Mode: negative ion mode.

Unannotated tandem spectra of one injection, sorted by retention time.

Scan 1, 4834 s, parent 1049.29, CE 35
# above 25% of base peak
668.04; 709.81; 710.79; 524.81
# 5-25%
507.05; 668.87; 824.94; 608.14; 727.84; 465.17
# below 5%
825.72; 858.11; 304.14; 933.74

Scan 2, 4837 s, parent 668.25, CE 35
# above 25% of base peak
262.08; 447.08; 464.99; 405.12; 448.18; 626.15
# 5-25%
303.86; 244.20; 608.82; 202.02; 615.13; 610.70; 483.34; 322.27

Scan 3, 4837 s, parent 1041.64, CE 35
# above 25% of base peak
631.30; 857.24
# 5-25%
587.21; 689.79; 782.61; 799.03; 987.01; 858.02; 817.81
# below 5%
591.76; 796.98; 881.12; 995.46; 1019.99

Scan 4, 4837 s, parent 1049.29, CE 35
# above 25% of base peak
710.04; 668.10
# 5-25%
524.71; 727.93; 465.16; 507.00; 625.32; 607.90; 711.20; 969.29
# below 5%
828.37; 826.05; 669.19; 405.14

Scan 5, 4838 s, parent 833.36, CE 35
# above 25% of base peak
599.45; 590.01; 600.30
# 5-25%
591.91; 763.03; 723.15; 462.69
# below 5%
745.32; 725.79; 814.34; 787.63; 645.97; 304.07; 774.16

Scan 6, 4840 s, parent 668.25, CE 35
# above 25% of base peak
447.00; 261.95; 626.32; 448.24
# 5-25%
244.01; 303.80; 202.03; 465.23; 405.06; 406.13; 580.89; 304.47; 407.26; 466.25

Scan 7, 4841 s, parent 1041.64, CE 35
# above 25% of base peak
631.26; 857.35
# 5-25%
1022.51; 1021.69; 512.52; 934.65
# below 5%
587.27; 980.76; 776.08; 1004.21

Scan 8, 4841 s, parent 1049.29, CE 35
# above 25% of base peak
668.17; 710.16
# 5-25%
829.50; 669.07; 608.21; 727.81; 887.28; 507.03; 625.56; 711.35; 524.50; 924.15; 879.57; 344.74

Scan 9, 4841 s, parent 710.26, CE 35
# above 25% of base peak
506.99; 422.67; 464.95; 524.22; 609.37
# 5-25%
304.09; 357.09; 524.97; 508.04; 653.14; 262.21; 669.05; 681.42; 608.39

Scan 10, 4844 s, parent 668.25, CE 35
# above 25% of base peak
624.29; 262.01

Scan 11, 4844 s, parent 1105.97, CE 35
# above 25% of base peak
1085.78
# 5-25%
1086.91; 893.82
# below 5%
1065.87; 743.79; 844.03; 644.05; 975.96; 775.82; 513.92; 773.95; 916.79; 563.95; 894.74

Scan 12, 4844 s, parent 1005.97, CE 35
# above 25% of base peak
985.95; 986.94
# 5-25%
793.88; 966.74
# below 5%
987.91; 543.97; 643.78; 876.92; 723.62; 875.61; 745.19; 693.62; 775.96; 743.96

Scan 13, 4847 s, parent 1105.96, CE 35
# above 25% of base peak
1085.78
# 5-25%
1086.75; 1065.82; 743.88; 893.97
# below 5%
775.94; 844.88; 793.81; 895.94; 894.97; 1088.20; 415.11; 873.91; 975.89

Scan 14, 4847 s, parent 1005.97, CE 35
# above 25% of base peak
985.81
# 5-25%
986.84; 793.80; 644.04; 876.01
# below 5%
694.94; 987.95; 675.63; 965.94; 743.85; 774.04; 792.01; 560.68; 776.23

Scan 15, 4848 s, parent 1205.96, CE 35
# above 25% of base peak
1185.73
# 5-25%
1186.91; 1165.90; 993.82; 743.98; 843.92
# below 5%
643.87; 875.58; 1075.83; 893.93; 1187.95; 1074.00; 995.88; 1145.66

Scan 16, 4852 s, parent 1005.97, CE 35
# above 25% of base peak
985.80; 986.73
# 5-25%
776.22; 875.70; 965.56; 853.87; 793.95
# below 5%
624.08; 744.88; 709.71; 676.03; 543.89; 916.58; 987.37

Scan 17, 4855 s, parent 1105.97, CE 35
# above 25% of base peak
1085.78
# 5-25%
1086.94; 743.62; 823.69
# below 5%
1068.09; 643.88; 893.94; 1065.76; 811.05; 660.82; 873.89; 891.78; 975.61; 875.88

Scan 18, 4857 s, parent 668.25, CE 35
# above 25% of base peak
447.01; 262.01; 465.04; 447.98
# 5-25%
404.92; 626.20; 201.89; 466.21; 650.00; 304.01; 610.77; 608.79; 462.35; 305.19

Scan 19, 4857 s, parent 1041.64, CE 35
# above 25% of base peak
631.18; 857.37
# 5-25%
668.97; 551.28; 545.33
# below 5%
590.26; 636.39; 587.16; 818.68; 1021.37; 892.37; 942.56; 1022.62; 688.04

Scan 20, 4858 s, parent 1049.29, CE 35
# above 25% of base peak
710.14; 668.12; 727.88
# 5-25%
711.04; 524.91; 321.74; 625.34; 829.67; 465.20; 608.26; 626.04
# below 5%
405.16; 739.95; 422.46

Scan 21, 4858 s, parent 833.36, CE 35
# above 25% of base peak
599.34; 600.39
# 5-25%
589.94; 590.90; 592.11; 611.78; 562.40
# below 5%
644.08; 651.82; 798.20; 773.80; 461.04

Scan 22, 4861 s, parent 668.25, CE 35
# above 25% of base peak
262.11; 447.09; 465.20; 404.95
# 5-25%
202.12; 608.91; 448.16; 626.26; 304.09; 425.20; 385.14; 318.91; 547.81
# below 5%
276.03

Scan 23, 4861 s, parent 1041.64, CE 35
# above 25% of base peak
857.16; 631.26
# 5-25%
545.27; 404.14
# below 5%
587.37; 668.13; 990.60; 995.06; 919.93; 992.53; 973.39

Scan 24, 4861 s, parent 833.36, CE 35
# above 25% of base peak
599.28; 589.77; 600.32
# 5-25%
598.32; 462.60; 534.07; 591.28
# below 5%
711.21; 774.14; 341.17; 592.21; 460.86

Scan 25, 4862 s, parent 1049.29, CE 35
# above 25% of base peak
668.03; 710.07; 1003.15
# 5-25%
524.93; 727.77; 465.02; 669.10; 506.85; 422.67; 949.91; 608.22; 710.99; 708.90; 383.76

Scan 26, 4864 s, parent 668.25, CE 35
# above 25% of base peak
446.91; 261.98; 465.10; 626.04
# 5-25%
405.05; 303.93; 201.98; 447.99; 244.00; 610.72; 608.69; 626.96; 406.16; 263.03

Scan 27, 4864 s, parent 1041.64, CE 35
# above 25% of base peak
631.24; 857.22
# below 5%
587.23; 545.21; 404.04; 848.62; 995.55; 781.41; 452.08; 858.14

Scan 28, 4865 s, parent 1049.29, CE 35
# above 25% of base peak
709.93; 668.02
# 5-25%
506.95; 727.90; 524.76; 710.98; 465.05; 669.02; 625.68
# below 5%
607.95; 321.98; 422.73; 828.73; 525.86

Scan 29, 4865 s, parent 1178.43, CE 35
# above 25% of base peak
668.08; 709.94
# 5-25%
465.04; 506.90; 524.99; 669.13; 711.00
# below 5%
625.79; 608.17; 447.07; 524.34; 507.94; 405.19; 609.21

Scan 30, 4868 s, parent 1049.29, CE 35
# above 25% of base peak
710.11; 668.02
# 5-25%
524.71; 727.86; 465.15; 710.93; 507.07; 669.21
# below 5%
507.99; 933.36; 626.86; 829.88; 829.07; 625.80

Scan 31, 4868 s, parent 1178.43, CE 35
# above 25% of base peak
668.11; 710.04; 506.90
# 5-25%
711.14; 608.19; 524.67; 709.35; 669.02; 465.11; 727.96; 525.44; 446.99; 1129.50
# below 5%
625.94

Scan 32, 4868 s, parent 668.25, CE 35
# above 25% of base peak
447.09; 262.09; 405.06
# 5-25%
625.98; 465.21; 244.08; 358.18; 202.18; 400.97; 608.81; 345.05; 199.86; 263.29; 411.51

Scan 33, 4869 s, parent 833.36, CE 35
# above 25% of base peak
599.37; 600.32; 590.00
# 5-25%
592.04; 590.96
# below 5%
405.10; 574.95; 571.27; 259.12; 765.28; 611.45; 303.92; 522.60; 757.64

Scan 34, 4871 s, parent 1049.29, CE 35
# above 25% of base peak
668.05; 710.02; 727.77
# 5-25%
524.78; 711.11; 625.61; 1003.63; 465.02; 961.15; 507.16; 322.13; 1004.81; 608.12; 838.90

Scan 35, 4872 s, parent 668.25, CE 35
# above 25% of base peak
262.08; 447.15; 626.00; 446.49; 404.91
# 5-25%
627.10; 448.19; 608.36; 306.72; 322.33; 609.82; 244.29; 600.18; 304.01

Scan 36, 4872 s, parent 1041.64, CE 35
# above 25% of base peak
857.22; 631.29
# 5-25%
636.23; 1001.20; 993.92; 699.67; 848.98; 947.73
# below 5%
671.54

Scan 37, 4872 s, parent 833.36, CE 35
# above 25% of base peak
600.28; 599.30
# 5-25%
592.09; 591.02
# below 5%
790.07; 432.98

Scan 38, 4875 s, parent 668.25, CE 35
# above 25% of base peak
447.01; 261.96
# 5-25%
465.04; 243.97; 622.84; 201.95; 466.06; 649.47; 399.24; 304.98; 599.98; 403.16; 648.35

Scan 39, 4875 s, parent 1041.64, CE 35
# above 25% of base peak
857.18; 832.40
# 5-25%
887.46; 857.82; 905.89; 535.24; 631.14; 545.32; 404.30; 819.30

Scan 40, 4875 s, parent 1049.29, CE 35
# above 25% of base peak
710.09; 668.06; 727.91
# 5-25%
1005.25; 507.00; 853.44; 998.45; 464.76; 897.40
# below 5%
422.98; 524.55; 823.74; 826.24; 1027.86

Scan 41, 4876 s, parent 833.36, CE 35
# above 25% of base peak
599.50; 590.29; 787.74

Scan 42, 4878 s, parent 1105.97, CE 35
# above 25% of base peak
1085.85; 1086.89
# 5-25%
643.98; 893.80
# below 5%
1065.70; 975.81; 874.04; 775.85; 709.96; 609.61; 855.44; 1057.96; 794.28; 875.82

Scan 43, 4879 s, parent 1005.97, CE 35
# above 25% of base peak
985.86
# 5-25%
986.79; 643.42
# below 5%
744.94; 893.83; 775.06; 795.02; 543.80; 877.12; 661.15; 793.79; 644.12

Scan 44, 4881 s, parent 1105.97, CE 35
# above 25% of base peak
1085.73; 1086.75
# 5-25%
893.97; 1065.86; 875.84
# below 5%
793.85; 643.97; 744.05; 975.95; 1029.25; 543.68; 873.95; 1066.49; 843.87

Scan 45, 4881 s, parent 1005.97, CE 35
# above 25% of base peak
985.90
# 5-25%
986.96; 644.12
# below 5%
966.22; 744.01; 874.01; 744.78; 694.05; 966.92; 560.49

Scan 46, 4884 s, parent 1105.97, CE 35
# above 25% of base peak
1085.79; 1086.73
# 5-25%
1065.96; 893.88; 644.17
# below 5%
975.66; 743.71; 559.51; 876.01; 793.75; 544.97; 776.11

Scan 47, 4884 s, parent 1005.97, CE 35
# above 25% of base peak
985.81
# 5-25%
986.91
# below 5%
877.89; 987.92; 690.81; 643.42; 775.98; 965.16; 543.45

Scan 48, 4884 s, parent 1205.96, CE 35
# above 25% of base peak
1185.68
# 5-25%
1186.81; 1166.83
# below 5%
894.16; 975.74; 992.98; 1165.94; 843.97; 923.66; 643.55; 873.84

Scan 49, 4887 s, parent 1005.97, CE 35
# above 25% of base peak
985.82; 986.97
# 5-25%
965.91; 793.92; 775.81
# below 5%
744.07; 753.93; 777.00; 873.90; 694.21; 854.07; 644.03; 543.89; 524.21

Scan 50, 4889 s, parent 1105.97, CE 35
# above 25% of base peak
1085.81
# 5-25%
1086.84; 893.95; 644.01; 1065.90
# below 5%
876.00; 743.73; 744.79; 873.87; 894.93; 975.93; 833.80; 974.03; 855.49

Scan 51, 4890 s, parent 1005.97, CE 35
# above 25% of base peak
985.77
# 5-25%
793.75; 643.97; 965.78; 986.76; 743.96
# below 5%
543.97; 874.04; 876.11; 694.73; 544.89; 967.13; 503.81; 693.66

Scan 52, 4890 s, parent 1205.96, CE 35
# above 25% of base peak
1185.83
# 5-25%
1186.85; 1165.94
# below 5%
643.77; 973.80; 993.98; 894.92; 976.11; 953.75; 844.10; 644.56; 1188.31; 873.95; 1166.79

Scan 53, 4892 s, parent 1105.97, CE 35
# above 25% of base peak
1085.82; 1086.88
# 5-25%
1065.81; 893.53; 743.82; 976.10
# below 5%
873.87; 1087.86; 623.83; 974.00; 776.02; 860.81; 563.67; 744.85

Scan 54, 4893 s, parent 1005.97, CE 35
# above 25% of base peak
985.79
# 5-25%
743.91; 544.15; 793.90; 987.57; 986.72
# below 5%
794.99; 773.85; 694.05; 856.29; 695.20; 776.11; 965.78; 644.24

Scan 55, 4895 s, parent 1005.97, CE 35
# above 25% of base peak
985.85; 986.97
# 5-25%
643.88; 873.94; 756.98; 675.69; 793.85
# below 5%
694.24

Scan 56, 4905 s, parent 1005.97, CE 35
# above 25% of base peak
985.85
# 5-25%
986.97; 743.36; 793.81; 875.95; 965.92; 544.86; 966.83
# below 5%
744.08; 543.76; 431.80; 453.17; 965.24; 709.96

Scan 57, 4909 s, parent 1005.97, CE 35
# above 25% of base peak
985.93
# 5-25%
986.84; 987.87; 793.92
# below 5%
745.01; 644.27; 743.70; 693.71; 966.10; 604.06

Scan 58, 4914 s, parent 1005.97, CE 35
# above 25% of base peak
985.85
# 5-25%
986.90; 793.99; 773.78; 743.94; 644.03; 965.78
# below 5%
543.93; 876.89; 792.14

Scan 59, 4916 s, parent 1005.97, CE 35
# above 25% of base peak
985.87
# 5-25%
986.73; 644.02; 876.11
# below 5%
674.14; 543.99; 869.86; 966.20; 838.99; 365.94; 877.16; 856.09; 753.71; 987.97

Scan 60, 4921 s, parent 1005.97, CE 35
# above 25% of base peak
985.92
# 5-25%
986.84; 543.82; 773.97; 793.99
# below 5%
643.92; 965.90; 545.13; 775.85

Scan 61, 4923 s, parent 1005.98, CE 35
# above 25% of base peak
985.96
# 5-25%
986.86; 875.83; 773.76; 543.79
# below 5%
386.09; 724.57; 623.92; 793.88

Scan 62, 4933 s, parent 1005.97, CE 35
# above 25% of base peak
985.86
# 5-25%
986.74; 743.78; 793.92; 693.88
# below 5%
695.00; 966.93; 965.90; 773.85; 987.89; 795.34; 855.81; 481.03; 856.97

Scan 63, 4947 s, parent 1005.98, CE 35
# above 25% of base peak
985.87; 793.88; 986.87
# 5-25%
675.82; 965.95; 876.15; 520.16; 673.88; 853.77

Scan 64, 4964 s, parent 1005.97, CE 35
# above 25% of base peak
985.86; 986.89
# 5-25%
643.93; 543.95; 744.95; 875.96; 965.70; 856.01
# below 5%
778.70; 873.91; 743.76; 662.82; 659.88; 775.73

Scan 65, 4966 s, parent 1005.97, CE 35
# above 25% of base peak
985.90
# 5-25%
986.92; 743.89; 987.85; 875.88; 793.71
# below 5%
675.82; 724.18; 958.79; 790.69; 644.02; 803.41; 923.95; 858.05

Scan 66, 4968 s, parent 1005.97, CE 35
# above 25% of base peak
985.92
# 5-25%
986.91; 987.77
# below 5%
643.69; 875.51; 928.96; 966.04; 776.07; 617.44; 694.03; 757.74

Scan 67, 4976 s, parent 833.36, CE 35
# above 25% of base peak
599.32
# 5-25%
590.05; 600.55; 614.09; 463.09; 670.39; 815.49; 720.03; 759.51
# below 5%
592.17; 774.08; 340.79

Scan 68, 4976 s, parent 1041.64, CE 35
# above 25% of base peak
857.19; 631.21
# 5-25%
631.97; 545.30; 924.35
# below 5%
780.66; 745.34; 840.88

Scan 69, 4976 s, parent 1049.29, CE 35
# above 25% of base peak
668.14; 709.39; 465.08; 710.47; 607.83
# 5-25%
728.05; 507.15; 626.02; 947.16; 829.18; 945.94
# below 5%
625.32

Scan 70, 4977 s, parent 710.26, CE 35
# above 25% of base peak
524.76; 465.11
# 5-25%
507.18; 404.94; 525.54; 609.44; 302.82; 303.67; 321.94; 691.32; 508.23
# below 5%
422.82

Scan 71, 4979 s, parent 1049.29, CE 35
# above 25% of base peak
668.12; 710.01
# 5-25%
524.91; 728.95; 828.70; 507.04; 727.95
# below 5%
466.05; 669.05; 422.02; 625.69; 1004.18; 973.43; 608.07

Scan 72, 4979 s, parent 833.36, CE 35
# above 25% of base peak
599.33; 600.44; 589.86
# 5-25%
592.02; 462.82; 726.55
# below 5%
773.75; 471.25; 553.42; 391.37; 259.12

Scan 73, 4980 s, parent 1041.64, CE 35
# above 25% of base peak
631.24; 857.22
# 5-25%
648.22
# below 5%
814.31; 858.15; 921.91; 587.40; 669.31; 1022.66; 636.32; 452.01; 851.77; 849.82; 474.28

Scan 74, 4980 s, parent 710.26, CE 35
# above 25% of base peak
465.09; 506.82; 524.95; 262.20; 462.84; 466.93
# 5-25%
608.23; 507.44; 422.80; 303.95; 609.15; 488.32; 649.00; 322.06

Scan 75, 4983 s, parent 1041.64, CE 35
# above 25% of base peak
631.18; 857.16
# 5-25%
857.80
# below 5%
632.18; 404.24; 798.41; 545.19; 998.81; 965.49; 995.92

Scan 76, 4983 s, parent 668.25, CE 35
# above 25% of base peak
261.99; 447.04; 405.13; 465.06; 650.15
# 5-25%
303.92; 626.05; 219.87; 201.89; 447.94; 306.96; 446.03; 244.00; 307.89

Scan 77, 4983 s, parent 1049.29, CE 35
# above 25% of base peak
710.05; 668.11
# 5-25%
525.00; 506.82; 625.82; 728.06; 711.13; 669.01; 465.28; 654.11
# below 5%
608.00; 651.58; 322.02; 1014.40

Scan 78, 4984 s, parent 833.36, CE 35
# above 25% of base peak
599.32
# 5-25%
590.00; 600.23; 591.27; 592.02
# below 5%
614.78; 613.05; 773.67; 690.80; 813.83; 553.30; 340.81; 341.87

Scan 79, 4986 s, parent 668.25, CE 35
# above 25% of base peak
447.11; 626.32; 262.19; 464.97
# 5-25%
405.05; 244.03; 610.68; 652.43; 369.03; 448.14; 305.04; 363.08; 322.14; 412.14

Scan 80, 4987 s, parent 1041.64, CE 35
# above 25% of base peak
631.25; 857.36
# below 5%
985.29; 819.23; 545.30; 587.35; 942.67; 995.18; 993.91; 370.11

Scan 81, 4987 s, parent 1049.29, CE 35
# above 25% of base peak
710.11; 668.08; 524.83
# 5-25%
727.85; 711.26; 828.84; 728.80; 525.69; 608.04; 1001.46; 465.20; 626.07; 507.04
# below 5%
462.54

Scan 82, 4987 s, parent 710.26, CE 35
# above 25% of base peak
506.81; 465.21; 321.91; 608.19; 524.33
# 5-25%
525.19; 464.55; 304.04; 262.09; 466.29; 641.56; 475.84; 626.32; 422.02

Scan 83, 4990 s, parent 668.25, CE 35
# above 25% of base peak
262.10; 446.94; 608.84; 465.11
# 5-25%
626.23; 405.07; 405.95; 610.77; 448.14; 610.09; 627.09; 304.24; 525.96; 466.88

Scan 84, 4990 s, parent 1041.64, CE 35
# above 25% of base peak
631.24; 857.33
# 5-25%
545.28; 799.57
# below 5%
636.55; 722.95; 574.71; 632.98; 848.40; 587.35; 847.78

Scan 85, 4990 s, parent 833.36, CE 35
# above 25% of base peak
599.29; 589.77; 600.26
# 5-25%
772.96; 591.87; 774.91
# below 5%
462.53; 733.79; 461.03; 611.42; 591.02; 696.78; 341.37; 788.71

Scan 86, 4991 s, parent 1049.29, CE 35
# above 25% of base peak
710.02; 668.11; 728.01
# 5-25%
507.13; 465.04; 625.99; 710.94; 524.72; 669.06; 1003.01; 783.70
# below 5%
508.14; 525.64; 422.77

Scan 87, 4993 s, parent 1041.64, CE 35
# above 25% of base peak
857.23; 631.17
# 5-25%
587.50; 969.53
# below 5%
797.25; 472.88; 848.06; 668.13; 858.30; 993.78; 800.66; 544.79; 404.01; 369.96

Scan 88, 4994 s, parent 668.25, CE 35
# above 25% of base peak
262.09; 447.00
# 5-25%
447.98; 626.04; 405.12; 609.38; 244.16; 465.00; 610.82; 608.50; 338.62; 306.93; 610.03; 305.85

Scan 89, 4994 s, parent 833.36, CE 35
# above 25% of base peak
599.33; 600.34; 591.80
# 5-25%
589.91; 747.64; 597.25; 590.99; 460.61; 776.96; 304.27; 731.83; 703.83
# below 5%
790.35; 765.57

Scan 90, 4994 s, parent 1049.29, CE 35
# above 25% of base peak
709.99; 668.08
# 5-25%
710.97; 506.77; 727.80; 525.11
# below 5%
465.20; 729.11; 828.78; 524.51; 627.09; 644.04; 1004.24; 669.05

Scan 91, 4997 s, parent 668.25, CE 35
# above 25% of base peak
447.03; 610.79; 465.11; 626.17; 262.11
# 5-25%
405.15; 201.69; 477.64; 203.00; 624.94; 608.90; 609.94; 304.01; 318.89
